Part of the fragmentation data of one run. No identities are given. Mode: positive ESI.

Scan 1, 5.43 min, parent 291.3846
mz 115.9536 intens 28
mz 123.9081 intens 20
mz 125.0937 intens 30
mz 143.1232 intens 30
mz 143.9874 intens 4
mz 146.1166 intens 42
mz 157.8720 intens 21
mz 158.1096 intens 9
mz 160.1305 intens 100
mz 197.1835 intens 32
mz 249.1517 intens 31
mz 250.0130 intens 28
mz 267.1508 intens 37
mz 271.2908 intens 16
mz 272.1075 intens 39
mz 273.2164 intens 25
mz 289.1280 intens 30
mz 289.2229 intens 24
mz 289.3037 intens 32

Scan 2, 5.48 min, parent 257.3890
mz 110.0612 intens 78
mz 139.0699 intens 66
mz 197.0969 intens 64
mz 217.0859 intens 64
mz 217.8491 intens 9
mz 229.0164 intens 47
mz 235.9792 intens 79
mz 237.1452 intens 100
mz 237.1819 intens 53
mz 241.0001 intens 59
mz 241.8688 intens 71
mz 245.1103 intens 62

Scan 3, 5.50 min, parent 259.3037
mz 115.0234 intens 86
mz 122.0655 intens 72
mz 137.0848 intens 46
mz 197.0409 intens 68
mz 200.9847 intens 86
mz 219.0135 intens 80
mz 239.1840 intens 82
mz 257.1195 intens 100
mz 257.2581 intens 90

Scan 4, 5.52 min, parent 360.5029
mz 77.0874 intens 58
mz 117.0725 intens 91
mz 131.0673 intens 60
mz 132.1029 intens 98
mz 135.0100 intens 74
mz 163.9596 intens 26
mz 171.1242 intens 68
mz 178.8835 intens 93
mz 191.1201 intens 84
mz 235.0751 intens 56
mz 244.1205 intens 53
mz 256.2396 intens 63
mz 257.2343 intens 74
mz 264.0087 intens 100
mz 277.1688 intens 65
mz 298.9334 intens 65
mz 301.2186 intens 56
mz 306.0031 intens 83
mz 315.1304 intens 67
mz 317.1257 intens 83
mz 345.2776 intens 44

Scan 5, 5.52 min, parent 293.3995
mz 110.9731 intens 22
mz 119.0832 intens 24
mz 140.1065 intens 12
mz 143.1279 intens 29
mz 151.1107 intens 19
mz 160.1312 intens 100
mz 161.1306 intens 23
mz 171.9373 intens 23
mz 235.0415 intens 17
mz 236.1563 intens 23
mz 254.0466 intens 17
mz 266.2832 intens 23
mz 273.2079 intens 6
mz 273.8266 intens 6
mz 274.2185 intens 17
mz 275.2310 intens 22
mz 291.1105 intens 22
mz 291.1581 intens 23
mz 291.1988 intens 19

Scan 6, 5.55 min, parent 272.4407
mz 97.9756 intens 54
mz 136.0036 intens 52
mz 141.0667 intens 49
mz 143.0921 intens 100
mz 147.0367 intens 70
mz 149.0558 intens 59
mz 156.9656 intens 62
mz 161.0477 intens 49
mz 193.0006 intens 65
mz 225.7816 intens 8
mz 229.0493 intens 76

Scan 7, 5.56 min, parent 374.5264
mz 116.1099 intens 33
mz 147.0005 intens 36
mz 149.0583 intens 100
mz 166.9206 intens 35
mz 197.1162 intens 37
mz 212.1770 intens 4
mz 221.1357 intens 23
mz 233.0780 intens 27
mz 239.1962 intens 33
mz 241.0708 intens 31
mz 255.2318 intens 67
mz 256.2267 intens 44
mz 272.0284 intens 35
mz 289.0195 intens 24
mz 329.6956 intens 32
mz 333.9927 intens 4
mz 341.3142 intens 33

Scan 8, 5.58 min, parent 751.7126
mz 133.0680 intens 17
mz 153.0885 intens 20
mz 250.1542 intens 18
mz 257.2373 intens 15
mz 326.8367 intens 24
mz 335.9281 intens 15
mz 337.1115 intens 20
mz 389.0858 intens 17
mz 420.1389 intens 15
mz 436.2330 intens 24
mz 437.1906 intens 100
mz 438.1969 intens 53
mz 439.1928 intens 20
mz 439.2929 intens 12
mz 570.7346 intens 15
mz 573.1949 intens 23
mz 595.3373 intens 13
mz 603.2625 intens 17
mz 640.8205 intens 13
mz 657.1933 intens 13
mz 661.1115 intens 13
mz 686.9501 intens 18
mz 705.1764 intens 16
mz 706.8312 intens 15
mz 707.3762 intens 15
mz 747.4932 intens 13
mz 749.4257 intens 21
mz 750.1994 intens 15

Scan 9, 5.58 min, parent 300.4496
mz 82.0979 intens 10
mz 94.1148 intens 28
mz 125.0245 intens 32
mz 171.1189 intens 38
mz 177.1075 intens 40
mz 199.0260 intens 34
mz 212.9951 intens 30
mz 229.1094 intens 29
mz 239.2422 intens 31
mz 241.8716 intens 32
mz 245.2470 intens 39
mz 251.1370 intens 30
mz 252.2696 intens 33
mz 257.2469 intens 89
mz 258.1540 intens 24
mz 268.2641 intens 19
mz 271.1659 intens 33
mz 282.2777 intens 100
mz 283.2802 intens 29

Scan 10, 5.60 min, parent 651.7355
mz 226.9490 intens 10
mz 243.1481 intens 15
mz 244.9354 intens 12
mz 293.1268 intens 13
mz 301.0939 intens 12
mz 304.1573 intens 9
mz 337.1055 intens 100
mz 339.1046 intens 12
mz 345.8578 intens 14
mz 356.2178 intens 12
mz 366.1288 intens 13
mz 366.9478 intens 12
mz 441.2257 intens 11
mz 482.2663 intens 12
mz 498.2542 intens 10
mz 516.3186 intens 12
mz 516.9609 intens 12
mz 524.0015 intens 14
mz 557.9342 intens 11
mz 566.0995 intens 10
mz 574.4910 intens 12
mz 581.1489 intens 15
mz 586.9530 intens 11
mz 589.7185 intens 10
mz 605.2284 intens 19
mz 613.3865 intens 10
mz 649.3917 intens 11
mz 649.9543 intens 12

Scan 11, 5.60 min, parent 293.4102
mz 97.1049 intens 27
mz 99.8992 intens 30
mz 112.1077 intens 29
mz 115.0403 intens 45
mz 133.0816 intens 40
mz 152.0291 intens 35
mz 157.1051 intens 38
mz 160.1320 intens 100
mz 161.1338 intens 29
mz 186.9915 intens 27
mz 211.0971 intens 14
mz 211.1579 intens 26
mz 224.1370 intens 22
mz 233.8683 intens 48
mz 241.2809 intens 26
mz 242.0200 intens 38
mz 251.9858 intens 27
mz 275.2208 intens 35
mz 279.7084 intens 11
mz 291.1912 intens 26
mz 291.2290 intens 61

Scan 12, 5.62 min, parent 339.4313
mz 135.0006 intens 11
mz 143.1063 intens 16
mz 154.0945 intens 16
mz 167.9220 intens 11
mz 181.0535 intens 10
mz 197.2390 intens 15
mz 218.1013 intens 11
mz 238.2460 intens 9
mz 240.9842 intens 9
mz 247.0482 intens 15
mz 249.2234 intens 13
mz 263.1362 intens 12
mz 299.1670 intens 9
mz 300.1728 intens 12
mz 305.8496 intens 9
mz 311.1197 intens 3
mz 311.2180 intens 8
mz 319.0381 intens 12
mz 321.2276 intens 11
mz 337.1027 intens 100
mz 337.2019 intens 14
mz 337.2292 intens 15

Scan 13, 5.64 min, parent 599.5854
mz 123.0788 intens 71
mz 135.1279 intens 64
mz 139.0721 intens 39
mz 311.1149 intens 100
mz 311.1796 intens 83
mz 313.1237 intens 56
mz 317.1823 intens 55
mz 351.2483 intens 52
mz 377.0140 intens 48
mz 388.2112 intens 45
mz 414.8497 intens 55
mz 419.0223 intens 43
mz 425.0516 intens 39
mz 439.9397 intens 71
mz 466.8792 intens 81
mz 473.9178 intens 52
mz 499.1033 intens 42
mz 525.0729 intens 41
mz 536.2477 intens 36
mz 543.2233 intens 49
mz 555.1511 intens 36
mz 561.3238 intens 41
mz 562.3000 intens 46
mz 563.3294 intens 48
mz 571.2721 intens 62
mz 589.1925 intens 48
mz 597.2960 intens 64
mz 597.3735 intens 41

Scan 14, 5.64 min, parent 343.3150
mz 91.0536 intens 39
mz 148.1002 intens 46
mz 159.0114 intens 51
mz 169.0585 intens 44
mz 212.8877 intens 25
mz 221.8790 intens 52
mz 231.1803 intens 36
mz 265.1706 intens 46
mz 271.0447 intens 38
mz 300.9181 intens 47
mz 301.0666 intens 33
mz 305.1166 intens 100
mz 317.1823 intens 60
mz 323.1136 intens 86
mz 323.2352 intens 27
mz 341.1783 intens 39
mz 341.2628 intens 31

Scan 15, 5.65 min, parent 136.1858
mz 106.0713 intens 48
mz 110.9752 intens 41
mz 111.1073 intens 56
mz 118.0627 intens 49
mz 119.0463 intens 56
mz 120.0797 intens 39
mz 121.0892 intens 100
mz 122.0903 intens 62
mz 128.1069 intens 52
mz 129.1110 intens 52
mz 134.0762 intens 54
mz 134.0914 intens 52

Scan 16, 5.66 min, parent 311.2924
mz 109.1030 intens 27
mz 123.0788 intens 25
mz 126.0970 intens 22
mz 127.0012 intens 25
mz 142.9377 intens 100
mz 143.9359 intens 34
mz 156.9482 intens 42
mz 159.0315 intens 27
mz 166.0682 intens 39
mz 175.9523 intens 35
mz 178.0249 intens 27
mz 187.1522 intens 31
mz 196.1313 intens 24
mz 199.1664 intens 27
mz 212.9748 intens 31
mz 223.0691 intens 23
mz 231.9008 intens 30
mz 244.1515 intens 22
mz 251.1182 intens 31
mz 251.9513 intens 29
mz 252.0934 intens 25
mz 257.2469 intens 25
mz 267.1963 intens 23
mz 268.2577 intens 25
mz 285.1391 intens 29
mz 296.2964 intens 25
mz 303.9632 intens 31
mz 309.1227 intens 33

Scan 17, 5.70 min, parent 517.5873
mz 123.0433 intens 66
mz 124.9954 intens 57
mz 150.9955 intens 54
mz 173.0791 intens 57
mz 176.1527 intens 52
mz 184.0752 intens 81
mz 201.0040 intens 58
mz 209.2682 intens 72
mz 247.1419 intens 55
mz 263.2394 intens 57
mz 284.9708 intens 79
mz 285.2093 intens 54
mz 297.8708 intens 55
mz 311.1932 intens 64
mz 313.9794 intens 58
mz 315.1652 intens 61
mz 337.2656 intens 61
mz 338.2695 intens 57
mz 355.2842 intens 61
mz 371.9808 intens 100
mz 387.9873 intens 58
mz 405.9169 intens 61
mz 426.1594 intens 60
mz 479.1121 intens 61
mz 483.3286 intens 64
mz 491.7111 intens 88
mz 501.2877 intens 57
mz 515.2068 intens 60

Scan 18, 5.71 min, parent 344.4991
mz 103.0397 intens 86
mz 130.1279 intens 100
mz 133.9091 intens 91
mz 171.0275 intens 48
mz 188.8242 intens 78
mz 188.9418 intens 83
mz 221.2566 intens 43
mz 225.0970 intens 60
mz 236.8779 intens 66
mz 240.7986 intens 76
mz 253.2094 intens 62
mz 255.2293 intens 59
mz 256.2377 intens 62
mz 260.8942 intens 72
mz 287.0602 intens 79
mz 291.8470 intens 88
mz 326.3004 intens 74

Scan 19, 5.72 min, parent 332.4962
mz 125.1311 intens 67
mz 134.9981 intens 100
mz 199.1688 intens 44
mz 209.0234 intens 52
mz 209.9507 intens 49
mz 228.7417 intens 44
mz 255.2557 intens 8
mz 268.9974 intens 53
mz 272.8850 intens 58
mz 273.1086 intens 41
mz 284.0845 intens 23
mz 289.0324 intens 38
mz 289.0629 intens 49
mz 289.1678 intens 18
mz 291.0215 intens 47

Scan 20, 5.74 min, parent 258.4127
mz 82.0852 intens 18
mz 97.8868 intens 19
mz 98.9785 intens 26
mz 137.1650 intens 2
mz 158.9234 intens 20
mz 160.9869 intens 16
mz 196.9762 intens 14
mz 213.9252 intens 24
mz 235.0168 intens 10
mz 236.7373 intens 11
mz 256.2998 intens 100

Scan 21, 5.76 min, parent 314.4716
mz 109.1322 intens 62
mz 125.1315 intens 72
mz 130.0223 intens 62
mz 133.1358 intens 84
mz 135.0369 intens 22
mz 196.0557 intens 100
mz 236.1889 intens 81
mz 271.2386 intens 57
mz 279.3055 intens 88
mz 302.7172 intens 59
mz 302.8765 intens 19
mz 312.3524 intens 79

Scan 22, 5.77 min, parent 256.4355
mz 99.9559 intens 75
mz 103.1018 intens 87
mz 111.1454 intens 87
mz 121.1348 intens 77
mz 172.0225 intens 100
mz 181.8125 intens 44
mz 186.1719 intens 60
mz 191.2345 intens 58
mz 193.2460 intens 69
mz 201.0441 intens 77
mz 209.2439 intens 56
mz 211.1655 intens 92
mz 216.1424 intens 83
mz 217.2262 intens 58
mz 221.2512 intens 60
mz 229.1980 intens 81
mz 238.1995 intens 87

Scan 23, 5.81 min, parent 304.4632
mz 104.9977 intens 95
mz 142.9828 intens 61
mz 159.0741 intens 25
mz 180.0485 intens 62
mz 211.1943 intens 59
mz 219.0749 intens 92
mz 273.2119 intens 100
mz 280.6897 intens 21
mz 292.2250 intens 75
mz 300.9987 intens 66

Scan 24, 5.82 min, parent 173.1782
mz 113.0014 intens 74
mz 130.0177 intens 100
mz 130.0699 intens 71
mz 132.0385 intens 82
mz 158.1568 intens 86

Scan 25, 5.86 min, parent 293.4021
mz 99.0348 intens 37
mz 102.1322 intens 54
mz 136.0446 intens 32
mz 142.1607 intens 32
mz 145.0797 intens 25
mz 159.0088 intens 36
mz 160.0141 intens 28
mz 160.1771 intens 100
mz 164.9912 intens 34
mz 167.0681 intens 12
mz 195.1566 intens 27
mz 213.0313 intens 27
mz 250.2117 intens 6
mz 258.3159 intens 31
mz 273.2831 intens 55
mz 275.2451 intens 33
mz 291.2324 intens 33
mz 291.2712 intens 36
mz 291.3174 intens 40

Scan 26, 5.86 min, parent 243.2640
mz 141.1021 intens 22
mz 183.1431 intens 52
mz 184.0626 intens 79
mz 189.0228 intens 83
mz 204.1342 intens 12
mz 212.0831 intens 88
mz 223.2061 intens 57
mz 225.2115 intens 100
mz 225.2428 intens 57
mz 227.0249 intens 84
mz 241.2404 intens 72

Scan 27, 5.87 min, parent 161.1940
mz 103.9421 intens 72
mz 119.1368 intens 18
mz 128.9895 intens 100
mz 131.0977 intens 58
mz 132.1182 intens 58
mz 133.1082 intens 26
mz 145.1157 intens 55
mz 146.1224 intens 62
mz 146.8179 intens 28

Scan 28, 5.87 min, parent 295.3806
mz 101.0191 intens 24
mz 109.0968 intens 24
mz 118.0294 intens 21
mz 129.1320 intens 21
mz 142.1607 intens 47
mz 143.1661 intens 31
mz 146.1531 intens 19
mz 160.1750 intens 21
mz 163.1228 intens 5
mz 180.1232 intens 17
mz 183.1323 intens 17
mz 194.9648 intens 13
mz 215.9960 intens 20
mz 218.1304 intens 22
mz 227.0129 intens 16
mz 229.0172 intens 18
mz 235.1135 intens 15
mz 249.0735 intens 16
mz 253.0402 intens 16
mz 255.0479 intens 21
mz 257.3126 intens 16
mz 265.7344 intens 23
mz 279.3144 intens 12
mz 291.3445 intens 12
mz 293.2532 intens 13
mz 293.3206 intens 100

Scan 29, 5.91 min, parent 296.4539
mz 169.1952 intens 49
mz 194.1900 intens 55
mz 219.0721 intens 42
mz 232.1104 intens 40
mz 249.1124 intens 51
mz 294.3501 intens 100

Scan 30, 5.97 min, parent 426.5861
mz 109.1279 intens 52
mz 154.1308 intens 38
mz 171.0163 intens 53
mz 184.9356 intens 56
mz 205.0734 intens 44
mz 235.2233 intens 43
mz 245.0633 intens 42
mz 288.9918 intens 36
mz 289.2490 intens 47
mz 292.7387 intens 72
mz 301.2920 intens 36
mz 307.3445 intens 100
mz 309.3487 intens 41
mz 310.1402 intens 41
mz 311.2065 intens 42
mz 315.0802 intens 35
mz 326.2552 intens 41
mz 335.2195 intens 52
mz 347.3214 intens 42
mz 348.7433 intens 53
mz 369.2646 intens 41
mz 373.2985 intens 41
mz 382.3537 intens 58
mz 387.0923 intens 51
mz 401.2760 intens 43
mz 404.0753 intens 57
mz 424.3653 intens 40
mz 424.4637 intens 37

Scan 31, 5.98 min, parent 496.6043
mz 104.1357 intens 92
mz 125.0334 intens 71
mz 135.0391 intens 61
mz 151.1559 intens 79
mz 173.1307 intens 82
mz 184.1232 intens 77
mz 186.1283 intens 84
mz 188.0390 intens 63
mz 255.1654 intens 100
mz 291.2730 intens 66
mz 293.2939 intens 68
mz 315.0872 intens 73
mz 326.3091 intens 58
mz 363.2737 intens 60
mz 368.2442 intens 73
mz 406.1381 intens 60
mz 415.2686 intens 66
mz 415.3132 intens 52
mz 428.2523 intens 42
mz 433.2499 intens 50
mz 435.5062 intens 56
mz 443.3236 intens 45
mz 451.2613 intens 50
mz 454.8066 intens 60
mz 479.0620 intens 44
mz 486.3943 intens 63
mz 488.2043 intens 84
mz 494.6982 intens 48

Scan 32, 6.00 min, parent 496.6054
mz 104.1048 intens 48
mz 124.9976 intens 62
mz 135.0813 intens 58
mz 183.0964 intens 40
mz 184.0776 intens 49
mz 185.0915 intens 55
mz 299.1528 intens 58
mz 352.1319 intens 55
mz 358.1502 intens 100
mz 361.1804 intens 51
mz 375.9476 intens 70
mz 385.0491 intens 42
mz 411.1649 intens 44
mz 412.1460 intens 66
mz 413.2212 intens 55
mz 413.2738 intens 55
mz 420.9583 intens 41
mz 428.9980 intens 62
mz 430.1686 intens 48
mz 445.1165 intens 67
mz 446.1960 intens 53
mz 449.1810 intens 53
mz 459.1458 intens 63
mz 467.1835 intens 48
mz 472.2765 intens 55
mz 481.2612 intens 66
mz 481.3398 intens 67
mz 494.2642 intens 48

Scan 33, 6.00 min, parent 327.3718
mz 98.9843 intens 50
mz 149.1283 intens 83
mz 154.9847 intens 72
mz 167.1543 intens 78
mz 187.0429 intens 65
mz 188.9609 intens 65
mz 191.0343 intens 100
mz 191.0536 intens 37
mz 210.0488 intens 77
mz 217.0972 intens 33
mz 227.1645 intens 53
mz 247.2355 intens 62
mz 285.2762 intens 77
mz 286.2752 intens 48
mz 289.1466 intens 72
mz 297.7366 intens 98
mz 304.2922 intens 60
mz 305.9919 intens 18
mz 307.2183 intens 62
mz 309.1534 intens 33
mz 310.1969 intens 65
mz 310.7859 intens 33
mz 325.1430 intens 100
mz 325.3253 intens 78

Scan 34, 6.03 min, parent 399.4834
mz 120.1577 intens 23
mz 136.9595 intens 23
mz 154.9721 intens 31
mz 218.2187 intens 19
mz 241.2158 intens 22
mz 256.1871 intens 22
mz 266.0720 intens 22
mz 281.3181 intens 27
mz 288.0996 intens 18
mz 296.3706 intens 100
mz 320.2162 intens 12
mz 331.2818 intens 20
mz 334.9612 intens 25
mz 337.2158 intens 23
mz 339.1701 intens 13
mz 346.2692 intens 16
mz 352.2233 intens 13
mz 353.3783 intens 14
mz 356.2513 intens 26
mz 356.8058 intens 37
mz 357.2452 intens 79
mz 358.2455 intens 21
mz 359.2400 intens 19
mz 360.2423 intens 18
mz 370.2828 intens 27
mz 387.3042 intens 30
mz 397.2998 intens 16
mz 397.3951 intens 23

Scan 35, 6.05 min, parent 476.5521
mz 135.0391 intens 65
mz 163.1203 intens 58
mz 199.1776 intens 72
mz 203.2282 intens 50
mz 221.1978 intens 63
mz 249.2086 intens 50
mz 263.1616 intens 56
mz 293.2498 intens 50
mz 315.2711 intens 57
mz 324.2133 intens 51
mz 351.2229 intens 63
mz 353.2360 intens 61
mz 355.2472 intens 49
mz 369.2436 intens 100
mz 370.2440 intens 57
mz 392.2642 intens 63
mz 394.2689 intens 81
mz 407.2821 intens 43
mz 410.2834 intens 47
mz 417.2353 intens 65
mz 417.2908 intens 47
mz 417.6852 intens 54
mz 428.2855 intens 51
mz 429.2922 intens 53
mz 457.8250 intens 58
mz 460.4944 intens 58
mz 461.2720 intens 50
mz 468.3511 intens 58

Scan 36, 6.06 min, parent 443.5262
mz 130.0222 intens 43
mz 154.9770 intens 81
mz 189.1623 intens 47
mz 203.2253 intens 78
mz 211.2145 intens 58
mz 249.1772 intens 43
mz 262.2585 intens 65
mz 271.1500 intens 53
mz 332.1407 intens 43
mz 337.2376 intens 64
mz 337.9469 intens 76
mz 357.2246 intens 55
mz 360.1364 intens 64
mz 360.2648 intens 76
mz 360.4348 intens 74
mz 361.2248 intens 53
mz 362.2354 intens 55
mz 363.3991 intens 54
mz 370.2405 intens 49
mz 371.3902 intens 45
mz 373.3256 intens 70
mz 378.2635 intens 100
mz 383.0040 intens 49
mz 384.2428 intens 55
mz 393.6864 intens 66
mz 401.2881 intens 72
mz 441.2991 intens 55
mz 441.5406 intens 55

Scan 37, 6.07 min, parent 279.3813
mz 95.0880 intens 93
mz 105.0733 intens 100
mz 109.1006 intens 80
mz 121.0648 intens 98
mz 121.0976 intens 57
mz 123.1163 intens 91
mz 124.1226 intens 86
mz 134.9980 intens 70
mz 138.1137 intens 57
mz 139.1116 intens 82
mz 145.1004 intens 73
mz 146.9229 intens 61
mz 149.0942 intens 79
mz 151.1445 intens 66
mz 153.0930 intens 79
mz 209.1585 intens 55
mz 220.0121 intens 77
mz 223.1755 intens 68
mz 224.9924 intens 46
mz 230.8651 intens 61
mz 236.0363 intens 62
mz 238.0705 intens 45
mz 243.2097 intens 55
mz 245.1935 intens 77
mz 251.0891 intens 68
mz 263.2261 intens 54
mz 277.1514 intens 66
mz 277.2508 intens 64

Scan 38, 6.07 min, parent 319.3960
mz 199.0171 intens 76
mz 202.0772 intens 84
mz 259.8698 intens 70
mz 275.1972 intens 84
mz 276.9957 intens 48
mz 301.2212 intens 82
mz 303.0750 intens 24
mz 316.7386 intens 48
mz 317.0893 intens 100
mz 317.1673 intens 88

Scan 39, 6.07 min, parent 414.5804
mz 119.0807 intens 42
mz 137.1356 intens 68
mz 176.1577 intens 39
mz 183.1178 intens 49
mz 187.1436 intens 60
mz 195.1428 intens 49
mz 294.1662 intens 79
mz 295.2555 intens 100
mz 296.1660 intens 53
mz 296.2593 intens 57
mz 332.8782 intens 69
mz 339.1882 intens 31
mz 349.6978 intens 67
mz 353.1967 intens 33
mz 355.1739 intens 14
mz 357.1303 intens 17
mz 360.1373 intens 26
mz 386.1938 intens 25
mz 389.7407 intens 29
mz 393.1894 intens 58
mz 397.3034 intens 38

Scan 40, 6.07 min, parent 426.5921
mz 95.0919 intens 17
mz 111.0797 intens 15
mz 158.1640 intens 18
mz 209.1528 intens 22
mz 234.1053 intens 14
mz 236.9727 intens 13
mz 261.0034 intens 15
mz 262.2972 intens 12
mz 277.1746 intens 20
mz 280.0974 intens 16
mz 295.1909 intens 19
mz 303.2655 intens 19
mz 307.2629 intens 19
mz 308.2723 intens 16
mz 308.3212 intens 19
mz 322.3116 intens 100
mz 323.3099 intens 46
mz 325.3125 intens 18
mz 335.1911 intens 15
mz 358.1448 intens 20
mz 359.1750 intens 21
mz 367.6793 intens 20
mz 369.1306 intens 16
mz 371.1595 intens 20
mz 379.6990 intens 18
mz 391.2939 intens 25
mz 411.3665 intens 17
mz 424.9315 intens 12

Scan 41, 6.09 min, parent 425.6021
mz 109.1300 intens 8
mz 127.1406 intens 10
mz 135.0830 intens 9
mz 141.1469 intens 8
mz 169.1425 intens 9
mz 182.1989 intens 8
mz 191.9505 intens 8
mz 260.9580 intens 12
mz 283.2525 intens 7
mz 289.1241 intens 11
mz 295.3047 intens 7
mz 307.3428 intens 8
mz 308.3554 intens 9
mz 322.3971 intens 100
mz 323.3998 intens 20
mz 324.3995 intens 19
mz 338.3127 intens 8
mz 357.2416 intens 10
mz 360.1777 intens 11
mz 362.1367 intens 9
mz 365.2336 intens 9
mz 381.2999 intens 9
mz 382.3654 intens 11
mz 396.8434 intens 14
mz 410.4931 intens 7
mz 422.5144 intens 8
mz 423.4106 intens 9
mz 423.8121 intens 8

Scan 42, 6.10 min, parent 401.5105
mz 114.1189 intens 30
mz 133.1472 intens 49
mz 255.2036 intens 39
mz 281.3200 intens 43
mz 282.3322 intens 23
mz 283.3414 intens 100
mz 284.3351 intens 44
mz 285.8037 intens 39
mz 309.9615 intens 40
mz 314.0037 intens 49
mz 319.2053 intens 17
mz 325.0737 intens 41
mz 338.0638 intens 39
mz 345.2476 intens 65
mz 358.2466 intens 17
mz 365.4123 intens 48
mz 399.2733 intens 48
mz 399.3409 intens 85
mz 399.4107 intens 41

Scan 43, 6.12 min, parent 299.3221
mz 111.1453 intens 52
mz 125.1292 intens 73
mz 141.1753 intens 44
mz 175.0817 intens 46
mz 177.0489 intens 67
mz 215.9989 intens 21
mz 227.1178 intens 78
mz 232.8487 intens 27
mz 241.0766 intens 48
mz 247.1644 intens 11
mz 250.8921 intens 52
mz 252.3094 intens 79
mz 257.3093 intens 60
mz 268.2283 intens 100
mz 275.3276 intens 65

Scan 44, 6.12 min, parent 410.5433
mz 133.1151 intens 75
mz 158.8381 intens 69
mz 167.1504 intens 71
mz 194.1570 intens 90
mz 213.0840 intens 10
mz 221.1415 intens 75
mz 260.8199 intens 62
mz 285.2220 intens 88
mz 291.2663 intens 92
mz 291.3614 intens 56
mz 295.3390 intens 60
mz 304.9404 intens 54
mz 326.2445 intens 100
mz 332.0608 intens 79
mz 335.2451 intens 44
mz 347.2844 intens 60
mz 351.2266 intens 67
mz 365.2945 intens 63
mz 367.2521 intens 44
mz 371.2766 intens 69
mz 378.7900 intens 65
mz 390.0581 intens 69

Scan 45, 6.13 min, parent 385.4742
mz 138.9122 intens 61
mz 143.0518 intens 53
mz 185.0195 intens 49
mz 198.1537 intens 48
mz 227.1178 intens 35
mz 239.0570 intens 41
mz 239.1924 intens 40
mz 283.3361 intens 100
mz 284.3455 intens 51
mz 291.2697 intens 49
mz 302.0387 intens 39
mz 303.0598 intens 49
mz 323.6616 intens 46
mz 325.3178 intens 35
mz 355.2585 intens 65
mz 365.3706 intens 27
mz 368.3436 intens 36
mz 383.2104 intens 41
mz 383.3000 intens 39

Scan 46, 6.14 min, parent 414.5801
mz 132.1214 intens 48
mz 140.9600 intens 60
mz 172.9872 intens 58
mz 188.0811 intens 88
mz 223.1517 intens 100
mz 226.0143 intens 96
mz 281.2375 intens 58
mz 283.1561 intens 69
mz 287.9677 intens 67
mz 295.2320 intens 90
mz 295.2677 intens 90
mz 324.1831 intens 58
mz 353.0098 intens 79
mz 355.1552 intens 62
mz 357.1454 intens 58
mz 359.1449 intens 56
mz 363.2896 intens 92
mz 366.9815 intens 81
mz 371.1652 intens 88
mz 373.1133 intens 71
mz 373.1518 intens 27
mz 398.1844 intens 73
mz 412.3317 intens 25

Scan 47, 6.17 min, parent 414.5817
mz 97.1068 intens 44
mz 109.0986 intens 37
mz 121.1086 intens 49
mz 125.0933 intens 49
mz 131.9774 intens 34
mz 195.0762 intens 39
mz 227.0806 intens 40
mz 275.1643 intens 41
mz 281.2410 intens 46
mz 282.2596 intens 33
mz 283.8867 intens 37
mz 286.1373 intens 37
mz 295.2631 intens 89
mz 296.2656 intens 100
mz 304.9764 intens 29
mz 322.8912 intens 30
mz 324.2011 intens 32
mz 332.2579 intens 41
mz 336.3033 intens 43
mz 337.3294 intens 70
mz 345.9352 intens 36
mz 353.1259 intens 53
mz 371.1609 intens 49
mz 372.1571 intens 47
mz 373.1789 intens 36
mz 394.1924 intens 32
mz 412.3076 intens 33
mz 412.3400 intens 37

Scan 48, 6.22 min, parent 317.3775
mz 144.0961 intens 13
mz 157.0499 intens 18
mz 183.0730 intens 20
mz 219.2692 intens 26
mz 225.1068 intens 26
mz 231.1240 intens 18
mz 233.9948 intens 26
mz 237.0305 intens 17
mz 270.3345 intens 23
mz 297.3224 intens 21
mz 302.7757 intens 21
mz 315.1826 intens 42
mz 315.2678 intens 16
mz 315.3090 intens 100
mz 315.3522 intens 10

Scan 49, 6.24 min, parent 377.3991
mz 75.0926 intens 22
mz 89.9514 intens 12
mz 128.8584 intens 13
mz 135.0390 intens 11
mz 193.1434 intens 12
mz 200.9479 intens 9
mz 218.1391 intens 13
mz 241.8712 intens 14
mz 256.2983 intens 4
mz 268.2282 intens 14
mz 297.3202 intens 100
mz 297.9404 intens 4
mz 298.3204 intens 25
mz 302.8103 intens 7
mz 311.3013 intens 14
mz 312.9995 intens 10
mz 336.2551 intens 12
mz 356.0728 intens 14
mz 357.3357 intens 8
mz 358.2773 intens 12
mz 359.3926 intens 12
mz 375.2234 intens 12
mz 375.4393 intens 14

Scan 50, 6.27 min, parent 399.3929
mz 121.1040 intens 26
mz 149.0251 intens 22
mz 165.1394 intens 25
mz 177.1734 intens 22
mz 202.1119 intens 32
mz 205.1333 intens 20
mz 210.0852 intens 8
mz 247.0831 intens 26
mz 249.2525 intens 23
mz 251.0056 intens 17
mz 275.2616 intens 13
mz 276.9016 intens 26
mz 276.9911 intens 26
mz 283.2359 intens 16
mz 283.3416 intens 100
mz 289.0156 intens 17
mz 301.2956 intens 22
mz 315.0838 intens 19
mz 319.3014 intens 20
mz 327.1977 intens 21
mz 328.0983 intens 33
mz 343.1064 intens 31
mz 351.9468 intens 25
mz 357.2418 intens 17
mz 361.4480 intens 33
mz 392.3095 intens 29
mz 392.4435 intens 23
mz 397.3353 intens 17

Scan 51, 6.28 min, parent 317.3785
mz 84.1137 intens 18
mz 160.1727 intens 40
mz 166.0357 intens 35
mz 255.1973 intens 43
mz 264.0825 intens 57
mz 277.0242 intens 38
mz 315.1914 intens 56
mz 315.2760 intens 58
mz 315.3085 intens 100

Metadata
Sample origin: Homo sapiens
Instrument: maXis
Study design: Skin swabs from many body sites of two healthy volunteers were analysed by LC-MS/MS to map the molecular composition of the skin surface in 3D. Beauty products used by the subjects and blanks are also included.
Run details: method: electrospray ionization (positive), C18 reverse phase, maXis Impact; material: skin swab; extract: ethanol-water (1:1); clinical group: healthy
Study: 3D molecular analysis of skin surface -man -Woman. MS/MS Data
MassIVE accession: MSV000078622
